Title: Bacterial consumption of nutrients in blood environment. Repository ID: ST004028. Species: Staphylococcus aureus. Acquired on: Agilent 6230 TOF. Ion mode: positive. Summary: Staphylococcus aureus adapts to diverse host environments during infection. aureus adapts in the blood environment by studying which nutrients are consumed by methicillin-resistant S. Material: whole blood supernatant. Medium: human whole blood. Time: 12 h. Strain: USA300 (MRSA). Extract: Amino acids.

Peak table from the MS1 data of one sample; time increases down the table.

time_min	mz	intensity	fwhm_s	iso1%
1.80	214.110	8.9e3	5	-
1.80	222.035	8.8e3	6	-
1.80	206.129	8.6e3	5	-
1.80	385.150	8.5e3	6	-
1.80	176.131	6.5e3	6	-
1.80	377.181	6.4e3	6	-
1.80	339.198	6.4e3	6	-
1.82	589.475	1.4e4	16	-
1.82	776.345	1.2e4	21	43
1.82	546.283	1.2e4	6	-
1.82	737.541	6.8e3	39	-
1.83	276.128	2.7e4	6	-
1.83	411.173	2.6e4	6	-
1.83	174.045	2.0e4	6	-
1.83	285.078	2.0e4	5	-
1.83	487.351	1.4e4	7	-
1.83	180.088	1.4e4	6	-
1.83	78.076	1.4e4	5	-
1.83	199.096	1.3e4	5	-
1.83	79.040	9.1e3	6	-
1.83	229.118	9.0e3	5	-
1.83	380.329	8.9e3	6	-
1.83	555.183	8.4e3	5	-
1.83	226.167	8.2e3	6	-
1.83	385.338	8.0e3	20	-
1.83	457.341	7.7e3	6	-
1.83	336.310	7.0e3	4	-
1.83	486.246	6.9e3	9	-
1.83	466.335	6.8e3	5	-
1.83	604.213	6.7e3	9	-
1.83	381.204	6.4e3	9	-
1.85	443.327	2.2e4	6	-
1.85	408.169	2.0e4	6	-
1.85	144.971	1.8e4	6	-
1.85	520.333	1.7e4	6	-
1.85	425.164	1.5e4	5	-
1.85	578.381	8.7e3	7	-
1.85	184.054	8.2e3	5	-
1.85	293.109	8.2e3	5	-
1.85	447.341	7.9e3	6	-
1.85	378.319	6.6e3	6	-
1.87	592.114	2.1e4	7	-
1.88	849.288	1.1e4	9	-
1.88	541.234	9.9e3	11	-
1.88	871.264	9.6e3	10	-
1.88	435.204	8.7e3	15	-
1.88	469.122	7.6e3	9	-
1.90	553.181	1.8e4	7	-
1.90	357.159	9.4e3	16	-
1.90	854.310	7.9e3	25	-
1.90	724.501	6.9e3	10	-
1.90	615.137	6.6e3	30	-
1.90	350.144	6.5e3	4	-
1.92	657.273	2.4e4	27	35
1.92	443.335	2.1e4	4	28
1.92	412.045	2.1e4	4	-
1.92	537.536	1.8e4	4	-
1.92	148.098	1.7e4	7	-
1.92	674.229	1.6e4	14	35
1.92	116.064	1.6e4	4	-
1.92	421.353	1.3e4	4	-
1.92	531.395	1.2e4	4	-
1.92	454.124	1.1e4	4	-
1.92	532.398	1.1e4	4	-
1.92	416.047	1.1e4	4	-
1.92	547.147	9.6e3	4	-
1.92	465.369	7.5e3	16	-
1.92	554.200	6.8e3	8	-
1.92	473.346	6.5e3	4	-
1.93	163.088	2.9e4	4	-
1.93	723.487	1.1e4	20	-
1.93	371.198	1.0e4	8	-
1.93	909.416	9.2e3	16	52
1.97	285.134	8.8e3	6	-
1.98	614.129	1.9e4	27	-
1.98	339.336	1.6e4	7	-
1.98	616.131	1.4e4	30	-
1.98	487.352	1.3e4	4	-
1.98	561.216	1.0e4	13	-
1.98	467.109	8.7e3	7	-
1.98	222.033	7.8e3	5	-
1.98	411.044	6.5e3	7	-
2.00	63.034	2.9e4	7	-
2.00	377.317	2.1e4	7	30
2.00	520.334	1.8e4	5	-
2.00	391.281	1.7e4	7	-
2.00	328.275	1.7e4	5	-
2.00	448.246	1.5e4	7	-
2.00	670.199	1.4e4	25	46
2.00	399.238	1.3e4	7	-
2.00	460.321	1.1e4	7	-
2.00	497.278	1.0e4	11	-
2.00	398.364	1.0e4	5	-
2.00	305.155	9.8e3	7	-
2.00	524.370	8.2e3	7	-
2.02	57.010	2.9e4	7	-
2.02	394.344	2.4e4	7	26
2.02	489.203	2.0e4	7	-
2.02	516.237	1.5e4	7	-
2.02	365.158	1.3e4	5	-
2.02	322.173	1.1e4	7	-
2.02	520.420	8.0e3	6	-
2.02	441.125	7.9e3	5	-
2.03	546.279	2.0e4	7	38
2.03	363.142	8.1e3	6	-
2.03	538.535	7.6e3	8	-
2.05	438.371	1.4e4	8	-
2.05	594.243	1.3e4	9	-
2.05	589.477	1.3e4	14	-
2.05	591.250	1.0e4	9	-
2.05	412.174	7.6e3	8	-
2.05	457.343	7.1e3	7	-
2.05	466.328	6.8e3	6	-
2.07	533.248	1.7e4	5	-
2.07	239.151	1.4e4	9	-
2.07	399.248	1.3e4	8	-
2.07	86.059	1.3e4	8	-
2.07	493.208	7.0e3	6	-
2.07	478.279	6.8e3	10	-
2.10	295.069	3.0e4	9	-
2.10	524.299	1.3e4	11	45
2.10	492.190	1.0e4	8	-
2.10	523.203	6.7e3	8	-
2.12	356.067	2.9e4	7	-
2.12	196.093	2.8e4	7	-
2.12	210.137	2.3e4	6	-
2.12	104.070	1.5e4	16	-
2.12	295.213	7.4e3	6	-
2.12	275.144	6.9e3	7	-
2.12	311.043	6.6e3	6	-
2.13	123.087	2.7e4	11	-
2.13	218.114	2.3e4	8	-
2.13	201.159	8.1e3	11	-
2.13	474.374	7.9e3	7	-
2.13	426.214	6.9e3	6	-
2.15	236.119	2.3e4	17	-
2.15	271.098	1.7e4	9	-
2.15	553.101	1.1e4	11	-
2.17	257.112	1.3e4	8	-
2.17	188.128	7.0e3	6	-
2.17	474.110	6.4e3	19	-
2.18	592.118	1.5e4	11	-
2.18	394.153	1.4e4	20	-
2.18	360.981	9.0e3	173	-
2.18	219.114	8.9e3	9	-
2.18	56.049	6.7e3	4	-
2.20	296.026	3.2e4	8	-
2.20	269.101	3.1e4	15	-
2.20	256.089	2.2e4	10	-
2.20	412.048	2.2e4	111	27
2.20	455.149	1.4e4	8	-
2.20	408.182	1.3e4	9	-
2.20	161.133	1.2e4	9	-
2.20	352.121	1.1e4	9	-
2.20	169.098	1.1e4	10	-
2.20	558.378	1.0e4	4	-
2.20	257.216	8.8e3	7	-
2.20	282.150	6.8e3	5	-
2.20	173.119	6.7e3	6	-
2.20	260.167	6.5e3	13	-
2.22	297.062	3.6e4	9	-
2.22	172.122	3.4e4	12	-
2.22	200.065	3.3e4	14	-
2.22	417.045	3.3e4	182	-
2.22	145.025	3.0e4	11	-
2.22	203.071	2.7e4	11	-
2.22	181.040	2.6e4	7	-
2.22	186.057	2.6e4	12	-
2.22	173.056	2.1e4	8	-
2.22	220.027	1.9e4	16	-
2.22	177.148	1.6e4	82	-
2.22	187.043	1.5e4	13	-
2.22	261.055	1.3e4	12	-
2.22	80.973	1.3e4	11	-
2.22	365.172	1.3e4	15	-
2.22	236.005	1.2e4	6	-
2.22	541.240	1.1e4	13	-
2.22	239.076	1.0e4	10	-
2.22	235.145	9.7e3	17	-
2.22	470.111	7.9e3	14	-
2.22	299.060	7.5e3	7	-
2.22	387.159	7.4e3	16	-
2.22	418.054	6.7e3	15	-
2.22	298.062	6.6e3	6	-
2.23	153.103	2.1e4	7	-
2.23	349.150	1.6e4	6	-
2.23	427.223	1.3e4	13	-
2.23	145.098	1.0e4	9	-
2.23	348.148	9.6e3	8	-
2.23	279.162	9.5e3	14	-
2.23	205.094	9.4e3	8	-
2.23	411.055	9.0e3	16	-
2.23	222.105	8.9e3	6	-
2.23	174.132	8.3e3	6	-
2.23	314.307	7.8e3	15	-
2.23	227.178	7.4e3	13	-
2.23	693.316	6.9e3	6	-
2.23	154.031	6.6e3	7	-
2.23	70.065	6.4e3	9	-
2.25	597.293	2.0e4	10	39
2.25	185.095	1.9e4	12	-
2.25	393.218	1.1e4	11	-
2.25	794.324	1.1e4	196	-
2.27	599.404	2.0e4	14	-
2.27	322.189	1.3e4	88	-
2.27	398.218	1.0e4	9	-
2.27	400.315	7.2e3	14	-
2.27	419.193	7.2e3	6	-
2.27	389.141	7.1e3	5	-
2.27	388.257	6.4e3	14	-
2.28	518.261	7.2e3	15	-
2.30	533.252	2.8e4	7	-
2.30	482.279	2.2e4	11	39
2.30	300.206	1.7e4	12	-
2.30	311.044	1.1e4	6	-
2.30	219.108	9.5e3	8	-
2.30	400.131	6.8e3	27	-
2.32	256.178	3.3e4	10	20
2.32	520.381	1.7e4	10	40
2.32	474.379	1.3e4	8	-
2.32	372.255	1.0e4	11	-
2.32	380.136	9.4e3	8	-
2.32	142.105	8.5e3	15	-
2.32	595.347	7.3e3	11	-
2.32	523.205	7.2e3	7	-
2.32	651.449	6.9e3	23	-
2.32	572.281	6.6e3	8	-
2.33	175.004	1.7e4	11	-
2.33	522.368	1.1e4	10	-
2.33	239.152	8.3e3	9	-
2.33	312.239	7.6e3	9	-
2.35	393.156	1.2e4	8	-
2.35	284.047	1.1e4	7	-
2.35	584.116	1.0e4	5	-
2.35	434.254	8.8e3	39	-
2.35	90.090	7.3e3	10	-
2.37	450.416	9.1e3	33	-
2.37	369.251	8.0e3	23	-
2.37	295.211	7.6e3	6	-
2.37	387.153	7.4e3	9	-
2.37	339.209	7.3e3	40	-
2.38	637.109	2.3e4	5	-
2.38	507.038	1.5e4	6	-
2.38	534.077	1.4e4	6	-
2.38	387.079	1.1e4	5	-
2.40	323.062	2.1e4	13	-
2.40	762.125	7.7e3	4	-
2.42	257.117	2.1e4	8	-
2.42	103.085	1.7e4	11	-
2.42	553.303	1.5e4	15	34
2.42	225.096	1.2e4	9	-
2.42	143.049	7.4e3	9	-
2.42	245.118	7.1e3	9	-
2.42	448.077	6.7e3	7	-
2.42	573.091	6.5e3	5	-
2.43	501.070	3.4e4	7	-
2.43	773.079	2.5e4	8	25
2.43	626.083	2.4e4	6	-
2.43	523.051	2.4e4	8	-
2.43	398.037	1.8e4	10	-
2.43	474.032	1.5e4	7	-
2.43	751.097	1.2e4	5	-
2.43	746.041	1.2e4	7	-
2.43	599.046	9.6e3	6	-
2.43	208.077	9.0e3	6	-
2.43	378.054	7.4e3	6	-
2.43	292.068	7.3e3	6	-
2.43	414.043	7.2e3	33	-
2.43	503.070	7.0e3	5	-
2.43	172.062	6.6e3	7	-
2.45	358.984	1.4e4	178	-
2.45	496.014	9.3e3	8	-
2.45	265.030	8.5e3	8	-
2.45	452.386	7.4e3	9	-
2.47	273.022	1.1e4	9	-
2.47	924.015	7.7e3	209	-
2.47	197.154	7.5e3	14	-
2.47	408.353	7.2e3	15	-
2.47	467.334	7.0e3	8	-
2.48	186.065	2.2e4	8	-
2.48	464.321	1.6e4	11	-
2.48	145.098	1.3e4	9	-
2.48	462.216	9.7e3	127	-
2.48	353.990	8.6e3	55	-
2.48	356.121	7.9e3	13	-
2.48	471.213	7.2e3	26	-
2.48	71.050	6.7e3	61	-
2.50	116.069	2.9e4	67	-
2.50	73.068	2.8e4	126	-
2.50	172.125	2.7e4	84	-
2.50	131.108	2.5e4	96	-
2.50	130.090	2.4e4	89	-
2.50	258.113	1.8e4	13	-
2.50	149.114	1.3e4	15	-
2.50	614.140	1.2e4	98	41
2.50	472.113	1.2e4	189	-
2.50	497.210	1.0e4	28	-
2.50	187.048	9.9e3	9	-
2.50	469.115	8.6e3	103	-
2.50	70.065	8.6e3	41	-
2.50	190.092	7.8e3	5	-
2.50	337.129	7.7e3	4	-
2.50	245.984	7.6e3	28	-
2.50	468.976	7.5e3	5	-
2.50	519.339	6.5e3	24	-
2.50	359.105	6.4e3	4	-
2.52	162.144	2.5e4	89	-
2.52	135.110	1.5e4	72	-
2.52	881.278	1.2e4	153	-
2.52	314.308	1.2e4	8	-
2.52	235.148	8.2e3	16	-
2.52	880.283	6.7e3	145	-
2.52	270.109	6.6e3	23	-
2.52	408.188	6.4e3	14	-
2.53	222.103	1.3e4	16	-
2.53	342.333	1.2e4	57	-
2.53	295.214	9.2e3	31	-
2.53	783.497	8.1e3	135	-
2.53	460.312	7.5e3	30	-
2.53	462.302	6.5e3	27	-
2.53	497.300	6.4e3	38	-
2.55	597.292	2.4e4	10	38
2.55	186.060	1.9e4	6	-
2.55	200.070	1.7e4	8	-
2.55	181.042	1.6e4	19	-
2.55	284.297	1.5e4	96	-
2.55	144.118	1.1e4	10	-
2.55	287.140	1.0e4	9	-
2.55	718.352	9.8e3	109	-
2.55	221.096	8.6e3	8	-
2.55	517.371	7.0e3	51	-
2.55	619.272	6.6e3	5	-
2.57	438.301	3.2e4	13	28
2.57	349.174	2.4e4	6	-
2.57	365.170	1.3e4	62	-
2.57	400.326	1.1e4	12	-
2.57	416.049	1.1e4	180	-
2.57	173.125	1.1e4	12	-
2.57	520.434	8.9e3	110	-
2.57	179.159	8.6e3	17	-
2.57	470.115	8.5e3	4	-
2.57	260.170	7.1e3	37	-
2.57	151.110	6.8e3	8	-
2.57	377.190	6.7e3	8	-
2.58	571.275	2.5e4	13	35
2.58	216.197	2.1e4	92	-
2.58	603.232	1.2e4	35	-
2.58	93.091	9.0e3	93	-
2.58	664.454	8.9e3	50	-
2.58	381.202	8.6e3	17	-
2.58	244.196	8.0e3	32	-
2.58	625.210	6.6e3	8	-
2.58	660.314	6.4e3	77	-
2.60	114.091	2.7e4	101	-
2.60	199.182	2.6e4	79	-
2.60	83.060	2.3e4	117	-
2.60	792.606	2.3e4	83	-
2.60	228.200	1.9e4	107	-
2.60	391.288	1.5e4	81	-
2.60	593.262	1.1e4	9	-
2.60	515.416	9.2e3	23	-
2.60	55.052	8.5e3	84	-
2.60	539.340	8.4e3	36	-
2.62	399.309	3.2e4	28	-
2.62	384.351	3.0e4	106	-
2.62	107.104	2.5e4	88	-
2.62	230.117	1.9e4	10	-
2.62	123.094	1.4e4	29	-
2.62	202.087	1.4e4	7	-
2.62	280.265	1.3e4	101	-
2.62	589.477	1.1e4	30	-
2.62	365.943	9.1e3	10	-
2.62	476.322	8.6e3	20	-
2.62	369.248	8.3e3	7	-
2.62	230.174	6.6e3	9	-
2.63	200.103	2.5e4	9	-
2.63	226.121	2.0e4	11	-
2.63	538.541	1.5e4	110	-
2.63	194.054	6.8e3	24	-
2.63	259.189	6.5e3	6	-
2.65	459.326	7.5e3	6	-
2.67	226.181	1.2e4	77	-
2.68	482.403	2.7e4	49	33
2.68	614.488	1.3e4	195	-
2.68	120.047	9.9e3	6	-
2.68	496.420	7.9e3	155	-
2.68	571.462	6.3e3	69	-
2.70	300.268	1.8e4	12	-
2.70	356.327	1.2e4	5	-
2.70	399.249	1.1e4	6	-
2.70	408.360	8.8e3	16	-
2.70	275.072	7.6e3	16	-
2.70	227.115	6.7e3	8	-
2.72	225.096	1.4e4	12	-
2.72	474.109	8.3e3	157	-
2.72	434.257	7.4e3	8	-
2.73	398.037	3.2e4	12	-
2.73	626.083	3.0e4	8	-
2.73	399.127	2.8e4	189	-
2.73	751.097	1.5e4	7	-
